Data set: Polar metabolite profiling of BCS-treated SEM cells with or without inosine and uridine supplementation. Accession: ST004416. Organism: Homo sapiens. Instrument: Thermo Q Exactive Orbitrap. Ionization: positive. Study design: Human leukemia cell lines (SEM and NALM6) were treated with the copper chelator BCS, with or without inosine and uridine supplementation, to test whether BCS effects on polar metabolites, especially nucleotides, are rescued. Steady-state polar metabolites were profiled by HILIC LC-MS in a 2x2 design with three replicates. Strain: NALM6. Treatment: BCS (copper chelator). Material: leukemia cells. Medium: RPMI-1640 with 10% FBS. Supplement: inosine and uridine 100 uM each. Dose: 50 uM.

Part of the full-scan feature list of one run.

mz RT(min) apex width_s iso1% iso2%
124.039 5.44 7.5e4 16 - -
158.117 5.46 2.1e5 35 - -
122.070 5.46 1.9e5 35 - -
217.082 5.46 1.0e5 13 - -
87.623 5.46 7.7e4 12 - -
232.081 5.48 4.2e5 39 - -
844.434 5.48 2.5e5 66 - -
209.153 5.48 1.6e5 90 - -
468.389 5.48 1.2e5 47 - -
681.482 5.48 1.0e5 50 - -
267.083 5.48 1.0e5 17 - -
129.066 5.48 9.2e4 6 - -
147.092 5.48 8.9e4 21 - -
286.248 5.48 7.9e4 7 - -
122.081 5.48 7.5e4 7 - -
260.185 5.48 7.4e4 9 - -
276.144 5.48 6.4e4 8 - -
148.097 5.50 6.8e5 28 - -
90.055 5.50 6.1e5 31 - -
120.070 5.50 1.8e5 21 - -
102.028 5.50 1.6e5 12 - -
102.083 5.50 1.6e5 15 - -
103.052 5.50 1.2e5 29 - -
120.031 5.50 1.1e5 20 - -
120.101 5.50 1.1e5 28 - -
161.092 5.50 1.1e5 12 - -
745.592 5.50 1.1e5 29 - -
702.538 5.50 9.9e4 13 - -
419.113 5.50 8.9e4 23 - -
621.439 5.52 1.4e5 58 - -
382.134 5.52 1.1e5 18 - -
152.034 5.52 7.5e4 16 - -
119.081 5.54 5.1e5 36 - -
205.118 5.54 3.3e5 47 - -
183.076 5.54 1.1e5 13 - -
150.112 5.54 9.0e4 21 - -
290.240 5.54 8.0e4 15 - -
370.331 5.54 7.3e4 5 - -
138.076 5.56 8.5e5 33 - -
214.071 5.56 2.7e5 39 - -
120.061 5.56 1.8e5 20 - -
233.065 5.56 1.3e5 47 - -
84.044 5.58 1.0e6 40 - -
104.070 5.58 7.0e5 24 - -
548.010 5.58 4.7e5 28 26 -
211.180 5.58 9.9e4 28 - -
319.094 5.58 8.0e4 10 - -
130.086 5.60 9.0e5 24 - -
276.071 5.60 4.5e5 21 - -
302.067 5.60 1.0e5 23 - -
447.346 5.60 7.4e4 9 - -
74.060 5.61 3.1e5 35 - -
215.066 5.61 1.6e5 36 - -
319.081 5.61 1.1e5 33 - -
128.143 5.61 7.5e4 10 - -
294.081 5.63 5.6e5 14 - -
428.083 5.63 4.9e5 9 - -
201.087 5.63 4.4e5 69 - -
320.078 5.63 4.0e5 30 - -
155.154 5.63 1.7e5 22 - -
245.076 5.63 1.4e5 36 - -
293.097 5.63 1.2e5 6 - -
164.055 5.63 1.2e5 18 - -
550.006 5.63 1.0e5 10 - -
120.044 5.63 8.3e4 12 - -
123.080 5.63 8.0e4 13 - -
210.061 5.65 3.2e5 25 - -
90.547 5.65 1.5e5 18 - -
146.154 5.65 9.2e4 8 - -
142.086 5.65 7.1e4 10 - -
180.175 5.65 6.1e4 8 - -
118.082 5.67 1.5e5 6 - -
338.088 5.67 1.5e5 23 - -
428.384 5.67 1.0e5 22 - -
280.162 5.67 9.8e4 35 - -
163.112 5.67 8.4e4 21 - -
173.201 5.67 6.7e4 12 - -
146.045 5.69 2.5e5 21 - -
421.960 5.69 1.3e5 48 - -
209.077 5.69 9.6e4 9 - -
425.287 5.71 2.1e5 69 - -
418.949 5.71 1.2e5 54 - -
390.119 5.71 9.2e4 9 - -
301.048 5.71 6.7e4 8 - -
188.055 5.71 5.9e4 6 - -
156.102 5.73 5.4e5 21 - -
185.165 5.73 2.4e5 15 - -
118.082 5.73 1.8e5 18 - -
118.091 5.73 1.5e5 15 - -
191.066 5.73 1.2e5 29 - -
458.307 5.73 8.9e4 22 - -
719.575 5.73 8.0e4 7 - -
182.190 5.75 4.6e5 25 - -
161.136 5.75 4.5e5 28 - -
142.123 5.75 1.5e5 62 - -
118.090 5.75 1.4e5 20 - -
691.995 5.75 9.8e4 9 - -
489.361 5.75 8.9e4 37 - -
163.148 5.75 7.2e4 13 - -
410.073 5.77 4.8e5 7 - -
